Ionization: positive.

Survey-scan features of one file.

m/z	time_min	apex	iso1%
661.652	16.09	2.5e1	-
185.118	16.09	1.5e1	-
530.464	16.09	1.4e1	-
649.652	16.10	2.8e1	-
614.567	16.10	2.7e1	-
640.591	16.10	2.3e1	-
496.483	16.10	2.3e1	-
702.702	16.10	2.3e1	-
611.631	16.10	2.1e1	-
265.966	16.10	1.8e1	-
689.681	16.10	1.5e1	-
284.298	16.10	1.5e1	-
182.968	16.11	4.7e1	-
441.311	16.11	4.3e1	-
678.693	16.11	3.5e1	-
510.511	16.11	3.3e1	-
686.668	16.11	2.5e1	-
927.262	16.11	1.7e1	-
523.496	16.11	1.6e1	-
115.966	16.11	1.3e1	-
660.656	16.12	4.0e1	-
605.584	16.12	3.3e1	-
572.524	16.12	2.6e1	-
186.983	16.12	2.6e1	-
528.553	16.12	2.2e1	-
529.378	16.12	1.6e1	-
514.550	16.12	1.4e1	-
730.716	16.12	1.4e1	-
641.575	16.12	1.1e1	-
688.686	16.13	3.4e1	-
652.658	16.13	3.4e1	-
633.627	16.13	3.1e1	-
383.282	16.13	2.6e1	-
611.643	16.13	2.4e1	-
245.881	16.13	1.6e1	-
715.209	16.13	1.5e1	-
186.149	16.13	1.4e1	-
650.659	16.13	4.8e1	-
522.501	16.13	3.5e1	-
539.546	16.13	2.8e1	-
427.303	16.13	2.5e1	-
719.709	16.13	1.5e1	-
136.026	16.13	1.2e1	-
105.957	16.13	1.1e1	-
510.500	16.14	3.7e1	-
146.983	16.14	3.5e1	-
534.510	16.14	3.2e1	-
628.587	16.14	3.1e1	-
495.463	16.14	1.9e1	-
575.524	16.14	1.7e1	-
419.315	16.14	1.6e1	-
520.498	16.15	3.0e1	-
625.646	16.15	2.1e1	-
666.707	16.15	2.1e1	-
182.192	16.15	1.9e1	-
716.216	16.15	1.2e1	-
655.600	16.15	1.1e1	-
182.973	16.16	4.7e1	-
536.517	16.16	4.5e1	53
593.584	16.16	3.6e1	-
600.553	16.16	2.8e1	-
691.686	16.16	1.5e1	-
573.411	16.16	9.1e0	-
306.899	16.16	8.5e0	-
644.620	16.17	3.5e1	-
546.511	16.17	3.2e1	-
142.995	16.17	1.4e1	-
540.550	16.18	4.4e1	-
579.573	16.18	3.8e1	-
658.638	16.18	3.5e1	-
569.584	16.18	3.1e1	-
672.653	16.18	3.0e1	-
229.145	16.18	2.7e1	-
558.511	16.18	2.2e1	-
471.334	16.18	2.0e1	-
675.676	16.18	1.6e1	-
567.571	16.19	3.7e1	-
642.601	16.19	2.9e1	-
523.504	16.19	2.6e1	-
541.568	16.19	2.6e1	-
508.488	16.19	2.2e1	-
601.554	16.19	1.8e1	-
673.641	16.19	1.7e1	-
689.681	16.19	1.6e1	-
486.500	16.19	1.6e1	-
530.484	16.19	1.4e1	-
567.368	16.19	1.4e1	-
487.375	16.19	1.3e1	-
609.630	16.19	3.4e1	-
614.572	16.19	3.1e1	-
649.657	16.19	3.0e1	-
510.509	16.19	3.0e1	-
506.468	16.19	2.1e1	-
665.693	16.19	2.0e1	-
712.678	16.19	1.5e1	-
442.314	16.19	1.4e1	-
468.461	16.19	1.3e1	-
643.589	16.19	1.2e1	-
504.457	16.19	1.1e1	-
494.800	16.19	1.0e1	-
583.601	16.20	2.8e1	-
586.543	16.20	2.7e1	-
484.490	16.20	2.1e1	-
443.342	16.20	2.1e1	-
528.559	16.20	2.0e1	-
514.535	16.20	1.8e1	-
591.571	16.21	3.1e1	-
688.675	16.21	2.7e1	-
615.574	16.21	2.2e1	-
659.634	16.21	1.8e1	-
601.554	16.21	1.8e1	-
500.532	16.21	1.3e1	-
101.509	16.21	9.1e0	-
526.538	16.22	3.9e1	-
485.343	16.22	2.4e1	-
470.469	16.22	1.7e1	-
492.454	16.22	1.4e1	-
557.495	16.22	1.3e1	-
414.269	16.22	1.2e1	-
173.086	16.22	1.2e1	-
662.662	16.23	4.2e1	-
273.170	16.23	3.5e1	-
656.629	16.23	2.1e1	-
629.585	16.23	1.9e1	-
542.578	16.23	1.8e1	-
397.294	16.23	1.7e1	-
100.012	16.23	1.5e1	-
301.154	16.23	1.5e1	-
533.481	16.23	1.3e1	-
720.730	16.23	1.1e1	-
540.557	16.24	4.2e1	-
441.314	16.24	3.8e1	-
570.483	16.24	1.3e1	-
742.727	16.24	1.2e1	-
543.560	16.24	1.1e1	-
617.592	16.24	3.3e1	-
103.957	16.24	2.9e1	-
686.652	16.24	2.8e1	-
621.436	16.24	2.4e1	-
630.602	16.25	4.1e1	53
607.598	16.25	3.4e1	-
581.586	16.25	3.3e1	-
676.678	16.25	3.1e1	-
700.685	16.25	2.7e1	-
551.546	16.25	2.5e1	-
508.483	16.25	2.5e1	-
482.478	16.25	1.5e1	-
728.721	16.25	1.5e1	-
513.533	16.25	1.2e1	-
215.131	16.26	3.5e1	-
595.604	16.26	3.3e1	-
229.146	16.26	3.3e1	-
563.534	16.26	2.8e1	-
561.519	16.26	2.3e1	-
663.666	16.26	2.1e1	-
557.595	16.26	1.2e1	-
610.633	16.27	4.4e1	-
675.667	16.27	2.9e1	-
603.582	16.27	2.5e1	-
670.633	16.27	1.9e1	-
506.476	16.27	1.7e1	-
682.651	16.27	1.6e1	-
468.468	16.27	1.2e1	-
105.953	16.27	9.1e0	-
522.507	16.28	4.2e1	-
656.615	16.28	2.7e1	-
654.616	16.28	2.2e1	-
639.668	16.28	2.2e1	-
821.529	16.28	1.3e1	-
226.956	16.29	3.7e1	-
630.609	16.29	3.5e1	-
649.647	16.29	3.3e1	-
413.277	16.29	3.2e1	-
534.504	16.29	2.9e1	-
560.527	16.29	2.8e1	-
730.725	16.29	1.6e1	-
492.469	16.29	1.2e1	-
674.662	16.30	3.4e1	-
628.582	16.30	3.0e1	-
598.630	16.30	2.5e1	-
397.294	16.30	2.3e1	-
556.589	16.30	2.1e1	-
521.481	16.30	1.7e1	-
500.514	16.30	1.4e1	-
643.604	16.30	1.3e1	-
662.670	16.30	3.7e1	-
676.670	16.30	3.3e1	-
638.667	16.30	3.1e1	-
690.699	16.30	2.9e1	-
546.501	16.30	2.8e1	-
927.252	16.30	2.3e1	-
525.525	16.30	1.8e1	-
621.629	16.31	3.1e1	-
565.559	16.31	3.0e1	-
672.650	16.31	2.4e1	-
611.637	16.31	2.3e1	-
182.195	16.31	1.9e1	-
518.471	16.31	1.9e1	-
487.370	16.31	1.9e1	-
716.716	16.31	1.9e1	-
112.091	16.31	1.2e1	-
170.103	16.31	1.2e1	-
674.673	16.32	3.3e1	-
605.593	16.32	3.1e1	-
158.968	16.32	2.5e1	-
498.509	16.32	2.4e1	-
573.525	16.32	1.6e1	-
596.610	16.33	4.6e1	-
624.641	16.33	4.3e1	-
610.626	16.33	3.7e1	-
569.593	16.33	2.5e1	-
642.602	16.33	2.0e1	-
601.553	16.33	1.2e1	-
602.573	16.34	4.6e1	-
526.538	16.34	4.5e1	-
102.129	16.34	2.1e1	-
223.991	16.34	2.1e1	-
718.729	16.34	1.8e1	-
558.504	16.34	1.8e1	-
136.025	16.34	1.5e1	-
504.448	16.34	1.0e1	-
184.993	16.35	4.5e1	-
441.318	16.35	3.4e1	-
471.332	16.35	2.8e1	-
692.715	16.35	2.2e1	-
493.470	16.35	1.4e1	-
664.672	16.35	4.0e1	-
563.545	16.35	2.6e1	-
647.643	16.35	2.4e1	-
383.280	16.35	2.2e1	-
686.672	16.35	2.0e1	-
443.333	16.35	1.5e1	-
186.148	16.35	1.4e1	-
304.971	16.35	1.3e1	-
456.470	16.35	1.0e1	-
675.674	16.36	2.1e1	-
1201.788	16.36	1.2e1	-
304.303	16.36	9.7e0	-
574.548	16.37	2.9e1	-
494.476	16.37	2.8e1	-
511.506	16.37	1.5e1	-
521.491	16.37	1.4e1	-
726.682	16.37	1.3e1	-
173.081	16.37	1.2e1	-
586.548	16.38	2.3e1	-
525.528	16.38	2.3e1	-
673.674	16.38	1.9e1	-
110.018	16.38	1.4e1	-
641.217	16.38	1.3e1	-
544.489	16.38	1.2e1	-
701.675	16.38	1.1e1	-
588.563	16.39	3.9e1	-
613.188	16.39	3.6e1	-
637.660	16.39	3.3e1	-
560.511	16.39	2.8e1	-
577.553	16.39	2.6e1	-
553.564	16.39	2.5e1	-
520.489	16.39	2.0e1	-
691.704	16.39	1.8e1	-
514.542	16.39	1.6e1	-
712.700	16.39	1.6e1	-
693.718	16.39	1.4e1	-
553.553	16.40	3.0e1	-
661.652	16.40	2.2e1	-
539.545	16.40	2.2e1	-
561.525	16.40	2.2e1	-
535.497	16.40	2.1e1	-
129.988	16.40	2.1e1	-
677.679	16.40	1.6e1	-
149.029	16.40	1.2e1	-
662.666	16.41	4.7e1	-
524.519	16.41	4.5e1	-
638.221	16.41	4.2e1	-
229.141	16.41	3.7e1	-
658.642	16.41	3.2e1	-
546.508	16.41	2.3e1	-
654.607	16.41	1.8e1	-
145.960	16.41	1.8e1	-
663.473	16.41	1.2e1	-
105.956	16.41	1.1e1	-
681.725	16.41	1.1e1	-
625.204	16.41	3.9e1	-
581.591	16.41	3.4e1	-
441.312	16.41	3.1e1	-
616.149	16.41	3.1e1	-
551.534	16.41	2.8e1	-
680.707	16.41	2.2e1	-
647.635	16.41	2.0e1	-
631.602	16.41	2.0e1	-
728.727	16.41	1.6e1	-
694.730	16.41	1.6e1	-
486.505	16.41	1.0e1	-
143.966	16.42	2.5e1	-
720.713	16.42	1.8e1	-
684.656	16.42	1.6e1	-
331.211	16.42	1.2e1	-
703.680	16.42	1.2e1	-
650.660	16.43	4.5e1	57
615.149	16.43	4.1e1	-
273.173	16.43	3.7e1	-
686.661	16.43	3.2e1	-
619.594	16.43	2.9e1	-
633.622	16.43	2.7e1	-
688.690	16.43	2.5e1	-
591.586	16.43	2.3e1	-
556.581	16.43	2.1e1	-
679.707	16.43	1.5e1	-
821.562	16.43	1.3e1	-
557.494	16.43	1.2e1	-
572.509	16.44	1.8e1	-
716.707	16.44	1.7e1	-
419.316	16.44	1.3e1	-
500.510	16.44	1.3e1	-
186.152	16.44	1.3e1	-
560.526	16.45	3.0e1	-
635.646	16.45	3.0e1	-
498.498	16.45	2.8e1	-
143.962	16.45	2.1e1	-
558.509	16.45	1.7e1	-
506.480	16.45	1.7e1	-
712.690	16.45	1.3e1	-
453.787	16.45	1.1e1	-
141.966	16.46	3.6e1	-
649.656	16.46	2.9e1	-
676.672	16.46	2.8e1	-
617.142	16.46	2.6e1	-
638.658	16.46	4.2e1	-
562.545	16.46	3.9e1	-
508.491	16.46	2.8e1	-
600.545	16.46	2.4e1	-
621.439	16.46	2.4e1	-
397.292	16.46	1.9e1	-
414.281	16.46	1.6e1	-
559.387	16.46	1.4e1	-
573.393	16.46	1.1e1	-
607.613	16.47	3.7e1	-
581.578	16.47	3.0e1	-
170.102	16.47	2.4e1	-
520.496	16.47	2.3e1	-
597.634	16.47	1.9e1	-
548.517	16.48	3.5e1	-
591.574	16.48	3.4e1	-
229.147	16.48	3.0e1	-
565.561	16.48	2.6e1	-
673.660	16.48	1.4e1	-
756.734	16.48	1.1e1	-
678.684	16.49	2.8e1	-
666.686	16.49	2.2e1	63
598.530	16.49	1.9e1	-
571.499	16.49	1.6e1	-
927.260	16.49	1.5e1	-
507.468	16.49	1.4e1	-
746.755	16.49	1.1e1	-
707.702	16.49	1.0e1	-
500.516	16.49	1.0e1	-
685.648	16.49	9.1e0	-
642.602	16.50	2.5e1	-
577.551	16.50	2.4e1	-
640.683	16.50	1.8e1	-
482.472	16.50	1.6e1	-
469.929	16.50	1.5e1	-
541.561	16.50	1.4e1	-
393.311	16.50	1.1e1	-
646.636	16.51	4.3e1	-
550.547	16.51	4.1e1	-
628.587	16.51	2.3e1	-
535.501	16.51	1.8e1	-
513.527	16.51	1.4e1	-
718.738	16.51	1.0e1	-
441.303	16.52	2.9e1	-
496.487	16.52	2.9e1	-
583.609	16.52	2.8e1	-
674.680	16.52	2.8e1	-
551.534	16.52	2.1e1	-
684.653	16.52	2.1e1	-
515.367	16.52	1.7e1	-
141.002	16.52	1.2e1	-
620.607	16.52	4.3e1	-
664.682	16.52	3.7e1	-
610.623	16.52	3.7e1	49
658.623	16.52	3.6e1	-
536.528	16.52	3.5e1	-
549.514	16.52	2.3e1	-
663.661	16.52	2.0e1	-
552.549	16.53	4.9e1	-
609.627	16.53	3.1e1	-
508.487	16.53	2.5e1	-
637.644	16.53	2.2e1	-
728.692	16.53	1.5e1	-
519.473	16.53	1.3e1	-
577.389	16.53	1.1e1	-
596.618	16.54	4.9e1	46
512.519	16.54	2.9e1	-
518.487	16.54	1.9e1	-
546.503	16.54	1.8e1	-
185.118	16.54	1.3e1	-
243.123	16.54	1.3e1	-
554.576	16.55	4.1e1	-
182.964	16.55	1.7e1	-
186.984	16.55	1.5e1	-
